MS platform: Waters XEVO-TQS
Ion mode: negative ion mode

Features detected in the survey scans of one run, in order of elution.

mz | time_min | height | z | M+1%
196.796 | 9.84 | 7.1e5 | - | -
203.006 | 9.88 | 1.3e6 | - | -
208.960 | 9.88 | 7.4e5 | - | -
156.911 | 9.88 | 5.7e5 | - | -
173.300 | 9.93 | 2.0e6 | - | -
117.281 | 9.93 | 1.9e6 | - | -
174.709 | 9.93 | 1.7e6 | - | -
154.606 | 9.97 | 1.8e6 | - | -
66.189 | 9.97 | 9.8e5 | - | -
96.921 | 9.97 | 6.5e5 | - | -
172.724 | 10.01 | 3.0e6 | - | -
117.153 | 10.01 | 2.5e6 | - | -
172.596 | 10.01 | 1.9e6 | - | -
140.905 | 10.01 | 1.8e6 | - | -
172.404 | 10.01 | 1.0e6 | - | -
83.220 | 10.01 | 6.7e5 | - | -
158.896 | 10.01 | 5.3e5 | - | -
336.612 | 10.06 | 6.3e5 | - | -
196.092 | 10.06 | 5.8e5 | - | -
155.758 | 10.06 | 3.6e5 | - | -
95.192 | 10.10 | 2.2e6 | - | -
118.689 | 10.10 | 1.8e6 | - | -
194.748 | 10.10 | 1.6e6 | - | -
216.771 | 10.10 | 9.7e5 | - | -
387.120 | 10.10 | 8.5e5 | - | -
254.926 | 10.10 | 7.9e5 | - | -
155.310 | 10.10 | 7.9e5 | - | -
173.813 | 10.10 | 7.7e5 | - | -
336.356 | 10.10 | 6.1e5 | - | -
190.650 | 10.10 | 4.7e5 | - | -
165.170 | 10.14 | 1.1e6 | - | -
283.094 | 10.14 | 7.7e5 | - | -
236.809 | 10.14 | 6.1e5 | - | -
59.338 | 10.19 | 2.1e6 | - | -
94.808 | 10.19 | 2.1e6 | - | -
173.749 | 10.19 | 1.6e6 | - | -
232.903 | 10.19 | 1.5e6 | - | -
255.246 | 10.19 | 1.5e6 | - | -
197.244 | 10.19 | 9.4e5 | - | -
191.162 | 10.19 | 6.8e5 | - | -
232.391 | 10.19 | 5.0e5 | - | -
197.372 | 10.19 | 4.9e5 | - | -
99.930 | 10.19 | 4.3e5 | - | -
232.711 | 10.23 | 2.5e6 | - | -
194.940 | 10.23 | 2.2e6 | - | -
154.542 | 10.23 | 2.1e6 | - | -
95.320 | 10.23 | 1.5e6 | - | -
191.098 | 10.23 | 8.5e5 | - | -
220.996 | 10.23 | 8.1e5 | - | -
133.223 | 10.23 | 7.8e5 | - | -
173.877 | 10.23 | 6.4e5 | - | -
201.086 | 10.23 | 6.0e5 | - | -
234.888 | 10.23 | 5.6e5 | - | -
167.923 | 10.28 | 1.0e6 | - | -
196.732 | 10.28 | 9.2e5 | - | -
167.731 | 10.28 | 6.1e5 | - | -
178.870 | 10.28 | 5.0e5 | - | -
137.064 | 10.28 | 4.3e5 | - | -
194.812 | 10.32 | 1.7e6 | - | -
154.990 | 10.32 | 1.6e6 | - | -
116.576 | 10.32 | 1.5e6 | - | -
167.154 | 10.32 | 1.4e6 | - | -
174.645 | 10.32 | 1.2e6 | - | -
254.990 | 10.32 | 9.9e5 | - | -
155.246 | 10.32 | 8.0e5 | - | -
156.975 | 10.32 | 6.1e5 | - | -
233.224 | 10.32 | 5.2e5 | - | -
194.684 | 10.36 | 2.3e6 | - | -
117.345 | 10.36 | 1.6e6 | - | -
175.157 | 10.36 | 1.4e6 | - | -
232.967 | 10.36 | 1.3e6 | - | -
140.649 | 10.36 | 1.2e6 | - | -
209.024 | 10.36 | 1.1e6 | - | -
197.052 | 10.36 | 9.9e5 | - | -
83.028 | 10.36 | 6.7e5 | - | -
65.741 | 10.36 | 6.6e5 | - | -
191.226 | 10.36 | 5.3e5 | - | -
117.089 | 10.41 | 3.2e6 | - | -
117.217 | 10.41 | 3.0e6 | - | -
117.025 | 10.41 | 2.9e6 | - | -
95.256 | 10.41 | 1.7e6 | - | -
200.894 | 10.41 | 9.4e5 | - | -
61.899 | 10.41 | 7.5e5 | - | -
197.308 | 10.41 | 7.3e5 | - | -
95.000 | 10.45 | 2.3e6 | - | -
174.773 | 10.45 | 1.9e6 | - | -
62.283 | 10.45 | 4.0e5 | - | -
94.936 | 10.50 | 2.7e6 | - | -
116.769 | 10.50 | 2.1e6 | - | -
140.713 | 10.50 | 1.8e6 | - | -
232.647 | 10.50 | 1.5e6 | - | -
140.585 | 10.50 | 1.1e6 | - | -
196.924 | 10.50 | 1.1e6 | - | -
235.080 | 10.50 | 7.6e5 | - | -
177.142 | 10.50 | 6.0e5 | - | -
217.347 | 10.50 | 4.4e5 | - | -
336.932 | 10.54 | 1.3e6 | - | -
156.783 | 10.54 | 9.7e5 | - | -
156.911 | 10.54 | 7.6e5 | - | -
167.026 | 10.58 | 1.9e6 | - | -
